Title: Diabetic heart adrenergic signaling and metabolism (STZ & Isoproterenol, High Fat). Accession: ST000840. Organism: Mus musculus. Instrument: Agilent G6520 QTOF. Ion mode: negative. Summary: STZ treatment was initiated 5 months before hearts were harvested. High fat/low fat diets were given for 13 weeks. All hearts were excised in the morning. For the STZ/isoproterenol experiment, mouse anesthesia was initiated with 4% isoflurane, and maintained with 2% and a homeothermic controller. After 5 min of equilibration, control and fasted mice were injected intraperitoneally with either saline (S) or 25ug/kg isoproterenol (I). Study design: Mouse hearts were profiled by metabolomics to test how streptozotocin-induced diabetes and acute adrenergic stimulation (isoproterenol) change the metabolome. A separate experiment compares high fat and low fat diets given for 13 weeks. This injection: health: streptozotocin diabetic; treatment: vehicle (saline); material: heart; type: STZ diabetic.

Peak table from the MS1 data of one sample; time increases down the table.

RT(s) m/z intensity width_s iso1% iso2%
350 239.069 2.8e3 63 - -
350 805.533 2.5e3 50 - -
350 857.345 1.3e3 25 45 -
350 908.541 8.1e2 32 - -
351 269.239 1.1e3 19 - -
352 486.125 4.4e3 29 - -
353 464.143 4.2e3 29 - -
353 751.440 3.3e3 46 45 -
353 180.054 1.5e3 61 - -
353 403.347 1.5e3 51 - -
353 239.156 8.4e2 15 - -
354 881.498 3.9e3 70 60 -
354 161.040 1.7e3 73 - -
354 421.214 9.5e2 5 - -
355 271.095 1.2e3 7 - -
355 680.602 9.9e2 98 - -
355 739.523 9.0e2 39 - -
356 761.545 2.8e3 100 - -
356 907.555 1.8e3 35 - -
356 466.141 1.5e3 17 - -
356 289.128 9.8e2 7 - -
357 719.448 3.4e3 44 54 -
357 254.067 1.4e3 38 - -
357 862.525 9.2e2 17 - -
357 810.481 8.1e2 42 63 -
358 465.142 1.7e3 12 - -
359 262.122 9.9e2 41 - -
359 642.528 8.5e2 18 - -
360 750.497 2.2e3 34 - -
360 762.558 1.4e3 68 - -
360 125.016 1.3e3 18 - -
360 846.602 1.0e3 29 - -
360 835.512 9.3e2 44 - -
360 171.127 8.7e2 14 - -
361 892.559 2.8e3 50 - -
361 160.092 1.7e3 56 - -
361 806.528 1.3e3 17 - -
361 711.923 8.5e2 166 - -
362 131.059 1.2e3 8 - -
362 1001.613 9.5e2 51 62 -
362 810.492 8.6e2 32 - -
363 837.527 3.6e3 51 - -
363 488.233 1.2e3 6 - -
364 900.489 1.1e3 9 73 -
364 241.204 8.1e2 24 - -
365 217.023 1.8e3 60 - -
365 359.109 1.1e3 91 - -
365 862.515 1.0e3 20 - -
366 891.573 3.1e3 50 - -
366 285.091 2.7e3 158 - -
366 906.564 2.3e3 36 - -
366 900.492 1.3e3 32 63 -
366 305.237 1.0e3 48 - -
367 101.021 1.9e3 45 - -
367 838.530 1.4e3 74 37 -
368 284.259 1.8e3 110 - -
368 763.548 1.3e3 63 - -
368 616.455 1.1e3 60 - -
368 908.561 8.2e2 20 - -
369 198.066 2.9e3 53 16 -
370 421.213 1.1e3 8 - -
370 292.164 9.8e2 8 - -
372 343.114 1.7e3 54 - -
372 271.092 1.5e3 127 - -
373 249.138 2.9e3 44 - -
373 391.276 1.0e3 75 - -
373 789.513 9.3e2 27 - -
374 760.471 1.4e3 60 - -
374 895.579 1.2e3 51 44 -
375 283.107 8.7e2 12 - -
375 57.033 8.5e2 48 - -
376 882.523 1.2e3 26 - -
377 311.214 2.4e3 27 - -
377 737.517 1.7e3 99 - -
377 538.177 1.6e3 52 - -
377 92.925 1.1e3 62 - -
377 222.094 1.0e3 32 - -
378 909.535 8.9e2 24 - -
379 190.010 1.0e3 12 - -
379 305.242 8.4e2 7 - -
380 738.519 8.1e2 119 - -
381 110.973 1.3e3 14 - -
381 846.590 1.2e3 21 - -
381 159.097 1.1e3 24 - -
381 800.520 9.7e2 53 - -
381 862.529 8.5e2 10 - -
383 172.952 1.7e3 43 - -
383 185.113 9.4e2 35 - -
383 256.078 9.1e2 20 - -
384 221.065 1.3e3 15 - -
385 199.065 8.7e2 12 - -
385 158.977 7.9e2 34 - -
386 919.599 8.8e2 30 - -
389 858.501 3.9e3 49 - -
389 378.080 2.0e3 119 - -
389 789.507 1.5e3 23 - -
389 842.937 8.5e2 17 - -
390 721.470 2.1e3 88 - -
391 845.524 1.5e3 24 - -
391 806.535 1.0e3 35 - -
391 919.601 8.5e2 23 76 -
392 227.195 1.2e3 18 - -
392 862.515 8.1e2 5 - -
393 885.518 1.9e3 50 - -
394 243.043 1.5e3 17 - -
394 876.527 8.9e2 9 - -
394 735.447 8.6e2 48 - -
395 173.088 2.9e3 76 - -
395 781.532 8.9e2 24 - -
395 190.011 8.8e2 31 - -
396 749.490 1.7e3 13 - -
396 870.570 1.7e3 44 55 -
396 911.599 1.3e3 45 - -
397 845.537 1.7e3 8 - -
397 309.213 1.5e3 46 - -
397 642.536 9.4e2 25 - -
397 727.438 9.1e2 16 - -
399 874.553 1.5e3 14 - -
399 258.912 9.5e2 24 - -
399 795.508 8.3e2 9 - -
400 600.220 1.2e3 42 - -
400 221.063 1.1e3 16 - -
400 138.019 8.3e2 31 - -
401 869.562 3.7e3 64 - -
401 309.266 8.6e2 93 - -
402 959.959 9.6e2 7 - -
402 772.503 8.2e2 36 - -
403 722.472 1.4e3 70 - -
403 146.017 9.5e2 8 - -
404 780.531 1.7e3 59 - -
404 137.020 1.3e3 15 - -
405 804.534 8.8e2 23 - -
405 750.495 8.3e2 12 - -
406 642.541 9.3e2 34 - -
406 729.472 7.9e2 33 - -
407 799.529 8.7e2 41 - -
408 877.577 1.7e3 38 - -
408 171.098 1.5e3 17 - -
408 821.530 1.3e3 20 - -
408 268.072 8.5e2 8 - -
409 825.520 4.1e3 52 - -
409 292.064 1.4e3 39 - -
409 202.041 1.2e3 10 - -
409 695.449 1.1e3 50 - -
409 341.160 9.8e2 16 - -
409 703.476 8.3e2 62 - -
410 789.516 1.7e3 75 - -
410 238.020 1.5e3 10 - -
410 854.507 1.5e3 17 52 -
410 258.915 9.8e2 6 - -
410 861.519 9.8e2 55 - -
410 286.090 8.8e2 50 - -
410 727.450 8.3e2 9 - -
411 874.559 1.8e3 10 62 -
411 227.195 9.7e2 13 - -
412 833.497 4.1e3 53 59 -
412 316.108 1.0e3 65 - -
412 684.582 1.0e3 140 - -
412 465.144 9.7e2 10 - -
413 879.589 9.5e2 7 - -
413 258.912 9.1e2 12 - -
414 247.035 9.5e2 28 - -
415 827.531 3.0e3 81 - -
415 845.553 2.5e3 83 - -
415 812.519 1.6e3 67 - -
415 909.535 9.5e2 16 - -
416 806.535 1.0e3 17 - -
416 268.068 8.8e2 23 - -
416 391.279 8.4e2 16 - -
417 874.569 1.8e3 41 - -
417 730.467 1.3e3 52 - -
417 836.517 8.3e2 16 - -
418 242.073 2.5e3 70 - -
419 835.505 9.2e2 52 - -
420 846.564 1.7e3 32 - -
420 876.556 1.7e3 31 - -
420 646.290 1.0e3 41 - -
421 841.947 2.0e3 337 - -
421 292.064 1.7e3 28 - -
422 855.520 9.5e2 12 - -
423 829.532 1.0e3 24 - -
423 838.534 9.0e2 18 - -
423 359.112 8.0e2 11 - -
424 163.034 1.1e3 11 - -
424 858.520 1.0e3 16 - -
424 247.039 8.0e2 8 - -
425 258.915 1.2e3 10 - -
426 822.550 1.6e3 87 48 -
426 680.607 8.1e2 19 - -
427 821.537 1.6e3 67 - -
427 812.509 1.3e3 9 68 -
427 146.017 8.9e2 12 - -
428 645.286 2.6e3 35 - -
428 876.568 1.4e3 13 - -
428 877.575 1.3e3 13 - -
428 171.001 1.3e3 44 - -
428 129.087 1.1e3 22 - -
428 881.549 9.1e2 8 - -
428 680.598 8.9e2 22 - -
428 722.466 8.6e2 15 - -
429 892.575 7.9e2 29 - -
430 762.511 1.9e3 24 - -
431 852.554 4.0e3 78 54 -
431 644.278 2.6e3 33 - -
431 238.018 2.1e3 51 - -
431 726.492 8.8e2 24 - -
432 829.528 8.5e2 20 - -
433 856.514 1.4e3 32 - -
433 211.997 9.0e2 19 - -
433 240.016 7.9e2 13 - -
434 442.127 1.1e3 10 - -
435 698.471 2.2e3 59 - -
435 359.109 9.2e2 53 - -
435 831.482 8.4e2 30 - -
436 145.082 3.5e3 18 - -
436 181.064 3.1e3 48 - -
436 211.073 2.2e3 138 - -
436 828.532 2.2e3 91 - -
436 757.525 1.2e3 28 - -
437 820.535 3.9e3 79 - -
437 202.043 1.9e3 53 - -
437 757.534 1.3e3 53 - -
437 163.035 1.0e3 24 - -
437 107.046 8.7e2 12 - -
438 208.063 1.1e3 24 - -
438 699.477 8.6e2 9 - -
439 407.146 1.4e3 131 - -
440 830.483 1.4e3 19 - -
440 743.522 1.2e3 73 - -
440 887.597 8.3e2 43 72 -
441 854.538 2.4e3 55 54 -
441 671.451 1.5e3 36 45 -
441 391.278 8.2e2 32 - -
441 782.548 8.0e2 59 - -
442 825.537 1.6e3 15 - -
442 620.582 1.4e3 117 - -
442 814.523 8.1e2 50 63 -
442 737.492 7.9e2 17 - -
443 697.465 2.7e3 68 - -
443 880.555 1.7e3 66 54 -
443 465.131 9.8e2 10 - -
443 316.111 9.4e2 7 - -
444 742.521 2.4e3 80 - -
444 756.532 2.3e3 67 - -
444 329.238 1.5e3 89 - -
444 823.557 8.1e2 17 - -
445 762.495 2.4e3 64 - -
445 641.255 1.7e3 24 - -
445 196.070 1.1e3 14 - -
446 356.209 2.5e3 17 - -
446 846.586 1.2e3 11 - -
446 160.100 8.3e2 10 - -
447 677.232 3.5e3 28 36 47
447 878.571 3.0e3 64 58 -
447 657.259 9.6e2 23 55 -
447 680.600 8.4e2 46 - -
448 856.526 1.4e3 21 - -
448 876.572 1.1e3 10 - -
448 829.534 1.0e3 21 - -
448 830.492 9.9e2 11 - -
448 194.044 9.6e2 17 - -
449 139.980 1.5e3 28 - -
449 723.477 1.4e3 56 - -
449 796.521 1.0e3 85 - -
449 642.541 1.0e3 17 - -
450 800.527 1.6e3 78 - -
451 872.522 1.2e3 63 - -
451 146.019 9.1e2 8 - -
451 887.590 8.0e2 6 - -
452 769.527 1.1e3 113 - -
453 825.550 1.4e3 41 - -
453 958.216 8.2e2 6 - -
455 176.039 1.5e3 149 - -
455 724.480 7.9e2 32 - -
455 804.532 1.1e3 54 - -
455 876.559 8.2e2 5 - -
456 671.453 1.2e3 43 - -
456 227.193 1.1e3 53 - -
456 803.536 8.2e2 38 - -
458 597.289 2.6e3 19 27 -
458 157.115 1.0e3 35 - -
458 637.193 8.4e2 85 - -
459 479.162 1.1e3 134 - -
460 154.942 1.4e3 143 - -
460 876.575 1.0e3 8 - -
460 699.470 7.9e2 35 - -
461 768.527 3.3e3 165 - -
461 772.503 1.8e3 55 - -
461 711.923 1.0e3 67 - -
461 157.081 9.8e2 29 - -
462 188.015 1.1e3 20 - -
463 248.966 8.9e2 38 - -
463 196.072 8.6e2 17 - -
464 871.519 2.2e3 67 - -
464 821.542 1.1e3 27 - -
465 841.537 1.3e3 19 - -
465 642.547 1.0e3 36 - -
466 483.105 1.8e3 49 32 -
466 220.111 9.2e2 22 - -
466 374.166 8.8e2 13 - -
466 938.973 8.2e2 193 - -
467 657.562 1.2e3 70 - -
467 801.527 1.0e3 47 - -
467 682.572 9.7e2 45 - -
467 232.994 8.2e2 14 - -
468 247.037 1.2e3 68 - -
468 750.514 8.5e2 36 - -
469 596.511 2.7e3 51 - -
469 599.219 2.2e3 42 - -
469 802.535 1.3e3 85 - -
469 1112.962 1.1e3 369 - -
469 856.534 9.8e2 17 - -
469 801.539 8.1e2 10 - -
470 829.540 9.0e2 31 - -
470 325.021 8.3e2 18 - -
471 575.470 2.2e3 46 24 -
471 165.049 1.5e3 10 - -
471 804.541 1.0e3 21 - -
471 215.026 8.6e2 33 - -
472 763.492 1.0e3 6 - -
472 289.054 7.9e2 13 - -
473 172.952 2.1e3 110 - -
473 991.931 9.1e2 327 - -
474 441.121 3.9e3 123 - -
474 571.274 2.3e3 16 29 -
474 227.196 1.0e3 8 - -
475 258.914 1.2e3 71 - -
475 136.004 1.2e3 14 - -
475 116.959 1.1e3 59 - -
475 171.129 7.9e2 10 - -
476 537.494 3.0e3 47 22 -
476 465.137 8.5e2 5 - -
476 248.968 8.1e2 11 - -
477 115.073 3.2e3 14 - -
477 777.533 1.4e3 117 - -
477 673.482 9.3e2 37 46 -
477 858.519 9.2e2 49 - -
478 597.515 1.3e3 45 - -
478 130.060 1.2e3 9 - -
478 134.056 1.1e3 16 - -
479 172.092 1.3e3 16 - -
480 723.484 1.1e3 14 70 -
480 778.541 8.9e2 70 - -
480 150.059 8.3e2 14 - -
481 853.568 8.9e2 19 - -
482 479.163 8.9e2 24 - -
482 122.964 8.6e2 31 - -
485 658.559 1.1e3 77 - -
485 649.445 8.7e2 49 - -
486 442.124 1.4e3 86 - -
486 146.022 1.2e3 60 - -
487 443.120 1.7e3 79 - -
487 248.964 8.2e2 9 - -
488 285.097 2.1e3 23 - -
488 289.045 9.7e2 11 - -
488 465.118 9.6e2 20 - -
489 147.043 1.1e3 9 - -
489 407.145 1.0e3 12 - -
489 289.050 8.8e2 18 - -
490 804.535 9.2e2 14 - -
491 539.126 1.5e3 25 - -
491 635.194 1.4e3 68 - -
491 331.256 1.1e3 126 - -
491 642.541 8.8e2 27 - -
492 832.493 2.8e3 38 - -
492 328.954 1.9e3 13 - -
492 562.505 1.3e3 30 40 -
493 183.957 3.0e3 16 - -
494 965.978 2.1e3 146 30 -
494 711.956 1.2e3 11 - -
494 475.946 1.1e3 13 - -
494 330.955 1.0e3 11 - -
495 598.483 2.6e3 34 53 50
495 433.964 1.6e3 13 - -
495 750.509 8.0e2 26 - -
496 564.983 3.4e3 13 16 24
496 410.118 2.8e3 24 - -
496 256.229 1.7e3 46 - -
496 580.959 1.2e3 8 - -
496 883.551 1.2e3 28 - -
497 421.216 2.5e3 74 - -
497 907.561 1.8e3 32 - -
497 141.012 1.4e3 70 - -
497 593.354 9.7e2 36 46 -
497 401.936 9.0e2 16 - -
497 834.505 8.1e2 14 - -
498 1032.526 2.3e3 22 - -
498 915.564 1.4e3 34 - -
498 682.580 8.3e2 14 - -
499 806.483 2.1e3 25 52 -
499 419.984 1.6e3 20 - -
499 171.097 9.9e2 41 - -
500 558.975 2.2e3 15 - -
500 808.997 1.8e3 18 25 46
500 208.065 1.0e3 39 - -
500 253.209 9.3e2 25 - -
500 238.088 8.9e2 18 - -
500 657.558 8.8e2 8 - -
500 830.981 8.7e2 10 - -
500 1045.994 7.9e2 11 - -
